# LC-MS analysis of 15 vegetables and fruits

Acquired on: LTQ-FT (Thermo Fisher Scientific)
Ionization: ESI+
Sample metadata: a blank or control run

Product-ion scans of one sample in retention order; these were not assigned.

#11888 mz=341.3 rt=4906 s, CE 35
mass_to_charge: [307.2, 325.2]
RelativeIntensity: [7, 100]

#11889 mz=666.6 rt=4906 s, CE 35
mass_to_charge: [233.1, 309.5, 314.3, 327.2, 360.9, 395.7, 459.2, 536.7, 586.7, 607.4, 620.5, 624.9, 630.8, 640.8, 645.8, 648.4, 649.4, 666.5]
RelativeIntensity: [22, 21, 22, 10, 17, 25, 13, 12, 13, 35, 49, 11, 13, 12, 22, 100, 27, 23]

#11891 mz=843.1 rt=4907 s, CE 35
mass_to_charge: [365.6, 411.3, 458.9, 485.1, 577.2, 578.4, 694.6, 705.0, 715.0, 737.4, 762.3, 772.6, 783.4, 806.3, 807.2, 824.8, 825.6, 827.2]
RelativeIntensity: [25, 33, 27, 31, 27, 35, 30, 100, 24, 27, 51, 50, 56, 91, 35, 55, 51, 22]

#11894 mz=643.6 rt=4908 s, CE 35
mass_to_charge: [193.1, 308.4, 309.1, 335.2, 336.4, 401.3, 423.2, 425.5, 432.4, 490.4, 494.2, 503.1, 571.1, 607.0, 625.1, 625.7, 634.6, 643.7]
RelativeIntensity: [8, 14, 11, 100, 41, 11, 7, 9, 8, 7, 9, 7, 13, 11, 27, 10, 14, 18]

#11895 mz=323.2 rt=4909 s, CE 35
mass_to_charge: [109.0, 121.0, 135.0, 149.1, 169.1, 183.1, 185.0, 197.0, 211.1, 245.2, 247.2, 263.1, 265.2, 268.2, 277.3, 287.1, 295.1, 305.2]
RelativeIntensity: [6, 9, 5, 5, 7, 13, 8, 5, 8, 6, 7, 7, 5, 100, 6, 7, 6, 42]

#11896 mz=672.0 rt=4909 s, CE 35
mass_to_charge: [221.2, 239.4, 351.3, 353.8, 362.3, 417.1, 419.3, 425.4, 442.2, 473.6, 508.7, 513.2, 568.1, 635.1, 643.4, 653.4, 654.3, 672.3]
RelativeIntensity: [36, 17, 29, 27, 18, 25, 18, 17, 16, 19, 22, 27, 17, 18, 24, 100, 46, 19]

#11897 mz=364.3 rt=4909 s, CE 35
mass_to_charge: [144.9, 152.9, 161.0, 169.1, 289.3, 297.2, 307.1, 315.2, 320.3, 327.4, 333.0, 335.5, 346.3, 347.1, 347.7, 355.2, 355.9, 363.9]
RelativeIntensity: [12, 24, 13, 16, 21, 20, 21, 14, 13, 26, 23, 12, 93, 32, 14, 100, 20, 21]

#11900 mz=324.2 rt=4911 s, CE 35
mass_to_charge: [268.1]
RelativeIntensity: [100]

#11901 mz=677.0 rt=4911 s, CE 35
mass_to_charge: [271.5, 300.1, 304.7, 318.4, 410.1, 421.5, 437.1, 511.4, 529.1, 533.8, 559.9, 618.1, 627.4, 631.2, 641.1, 658.9, 659.8, 668.8]
RelativeIntensity: [42, 38, 33, 44, 66, 44, 37, 47, 42, 100, 40, 44, 54, 50, 33, 90, 39, 46]

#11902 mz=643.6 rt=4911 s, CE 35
mass_to_charge: [227.2, 239.0, 309.3, 335.3, 336.4, 344.1, 397.3, 503.4, 529.0, 539.3, 573.1, 596.9, 600.1, 606.2, 607.5, 621.1, 625.3, 626.2]
RelativeIntensity: [8, 19, 21, 19, 21, 11, 9, 18, 8, 13, 24, 26, 9, 15, 16, 11, 100, 22]

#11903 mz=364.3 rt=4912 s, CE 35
mass_to_charge: [124.9, 139.1, 207.2, 214.5, 289.3, 297.2, 321.0, 322.2, 323.1, 327.6, 329.2, 333.1, 335.9, 345.0, 346.3, 347.1, 355.0, 364.0]
RelativeIntensity: [14, 13, 15, 18, 12, 14, 17, 22, 22, 22, 17, 18, 14, 11, 100, 70, 47, 12]

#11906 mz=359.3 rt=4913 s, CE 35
mass_to_charge: [245.0, 251.1, 265.1, 323.2, 341.2, 344.1]
RelativeIntensity: [4, 12, 7, 8, 100, 9]

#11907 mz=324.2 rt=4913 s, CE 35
mass_to_charge: [268.1]
RelativeIntensity: [100]

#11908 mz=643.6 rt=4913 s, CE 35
mass_to_charge: [263.0, 329.3, 336.3, 337.4, 340.7, 453.1, 503.3, 529.2, 576.4, 597.9, 602.3, 607.1, 607.9, 611.7, 625.0, 626.0, 626.6, 643.5]
RelativeIntensity: [38, 41, 33, 81, 100, 36, 37, 37, 73, 43, 47, 78, 56, 36, 76, 72, 41, 47]

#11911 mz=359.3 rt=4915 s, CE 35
mass_to_charge: [247.2, 251.1, 265.2, 323.3, 341.2]
RelativeIntensity: [4, 16, 11, 5, 100]

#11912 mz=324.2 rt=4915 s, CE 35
mass_to_charge: [268.1]
RelativeIntensity: [100]

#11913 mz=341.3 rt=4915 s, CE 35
mass_to_charge: [248.3, 324.2]
RelativeIntensity: [5, 100]

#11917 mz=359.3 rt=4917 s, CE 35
mass_to_charge: [247.3, 251.2, 265.2, 323.3, 341.2, 344.2]
RelativeIntensity: [8, 11, 10, 10, 100, 5]

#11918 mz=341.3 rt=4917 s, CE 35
mass_to_charge: [324.2]
RelativeIntensity: [100]

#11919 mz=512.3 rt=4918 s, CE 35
mass_to_charge: [151.3, 231.2, 313.1, 337.0, 364.4, 367.3, 372.2, 384.3, 390.3, 405.9, 421.3, 424.5, 467.3, 468.8, 484.3, 493.9, 495.0, 502.7]
RelativeIntensity: [12, 14, 12, 24, 17, 20, 32, 22, 13, 12, 13, 12, 16, 17, 15, 27, 100, 32]

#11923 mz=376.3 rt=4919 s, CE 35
mass_to_charge: [127.0, 179.1, 226.4, 246.6, 300.1, 305.3, 306.2, 308.1, 313.0, 316.3, 327.1, 335.1, 340.4, 341.3, 344.7, 358.3, 359.1, 368.1]
RelativeIntensity: [10, 7, 5, 5, 9, 22, 8, 9, 9, 7, 22, 20, 13, 100, 5, 52, 37, 12]

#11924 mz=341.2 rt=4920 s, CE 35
mass_to_charge: [248.3, 296.3, 324.2]
RelativeIntensity: [4, 5, 100]

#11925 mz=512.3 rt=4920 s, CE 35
mass_to_charge: [231.9, 263.3, 265.9, 307.2, 324.1, 355.4, 364.6, 381.3, 396.4, 407.4, 429.5, 452.2, 468.2, 470.7, 473.9, 493.6, 494.9, 497.0]
RelativeIntensity: [35, 34, 49, 39, 54, 40, 60, 37, 33, 53, 55, 69, 46, 38, 60, 62, 100, 42]

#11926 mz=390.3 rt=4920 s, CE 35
mass_to_charge: [341.3, 359.0]
RelativeIntensity: [100, 8]

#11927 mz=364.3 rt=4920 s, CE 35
mass_to_charge: [122.8, 143.1, 168.9, 176.9, 199.0, 202.8, 223.8, 258.3, 271.0, 281.2, 304.4, 319.5, 323.1, 328.0, 333.0, 336.4, 346.1, 347.2]
RelativeIntensity: [14, 15, 16, 15, 21, 18, 25, 15, 17, 16, 22, 22, 33, 17, 46, 16, 100, 89]

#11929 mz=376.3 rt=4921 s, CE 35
mass_to_charge: [123.0, 188.0, 240.8, 246.4, 301.2, 305.3, 308.6, 327.2, 331.0, 335.6, 340.5, 341.2, 345.0, 348.1, 358.1, 359.0, 367.0, 376.3]
RelativeIntensity: [8, 7, 10, 14, 7, 34, 9, 28, 14, 9, 20, 100, 10, 9, 22, 94, 8, 7]

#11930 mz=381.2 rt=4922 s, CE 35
mass_to_charge: [308.4, 339.8, 345.5, 353.5, 363.2]
RelativeIntensity: [28, 4, 4, 5, 100]

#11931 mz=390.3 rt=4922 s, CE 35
mass_to_charge: [341.3, 359.2]
RelativeIntensity: [100, 7]

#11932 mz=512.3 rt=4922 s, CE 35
mass_to_charge: [186.0, 193.1, 220.5, 239.4, 286.3, 315.4, 323.5, 324.4, 340.2, 366.6, 414.2, 415.3, 467.1, 477.3, 481.2, 494.3, 495.2, 503.0]
RelativeIntensity: [22, 12, 12, 22, 17, 16, 16, 11, 12, 26, 11, 12, 22, 16, 12, 99, 100, 23]

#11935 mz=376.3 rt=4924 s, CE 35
mass_to_charge: [157.0, 226.2, 277.3, 287.1, 305.4, 308.3, 327.1, 332.3, 333.6, 334.7, 340.6, 341.2, 357.6, 358.3, 359.0, 364.0, 367.9, 376.4]
RelativeIntensity: [9, 15, 9, 9, 50, 24, 46, 13, 14, 13, 30, 100, 10, 59, 61, 15, 9, 11]
